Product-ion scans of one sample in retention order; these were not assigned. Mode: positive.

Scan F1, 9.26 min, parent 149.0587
[[80.9461 14]  [98.9559 12]  [105.0340 15]  [149.0593 100]]

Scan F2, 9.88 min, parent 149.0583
[[80.9489 22]  [92.0451 18]  [99.0646 9]  [105.0321 19]  [107.0628 16]  [123.9638 21]  [144.9965 19]  [149.0612 100]]

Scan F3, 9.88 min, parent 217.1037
[[80.9445 29]  [90.9214 20]  [90.9744 47]  [101.0950 20]  [111.1279 15]  [135.0666 22]  [150.9935 17]  [158.9762 16]  [159.0614 28]  [176.0857 27]  [177.1038 40]  [201.1021 16]  [202.0885 17]  [217.1034 100]]

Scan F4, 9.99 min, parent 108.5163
[[77.0024 11]  [78.0041 13]  [86.0037 24]  [87.0032 100]  [88.0033 11]  [89.0094 10]  [90.9458 35]  [92.0945 8]  [95.8540 9]  [96.0074 49]  [97.0077 12]  [97.9458 8]  [98.0165 11]  [99.0148 13]]

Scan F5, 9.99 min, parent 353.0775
[[95.0810 15]  [136.9860 16]  [230.1404 16]  [236.9109 19]  [247.8752 15]  [261.3095 18]  [283.0513 17]  [291.9695 19]  [305.1824 16]  [320.3399 18]  [322.8531 31]  [332.2172 15]  [348.8216 21]  [353.0763 100]]

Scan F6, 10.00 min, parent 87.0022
[[76.9972 39]  [87.0025 100]]

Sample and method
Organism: Homo sapiens
Instrument: maXis
Study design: Surface skin metabolomics of surfers sampled at different body sites, plus a surfboard sample. Volunteers were each swabbed at nine body sites. The design allows comparison of body sites.
Preparation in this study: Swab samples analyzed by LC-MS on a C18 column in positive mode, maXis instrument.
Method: C18 column, positive mode, maXis
Material: skin swab, eye
Title: Surferbiome London
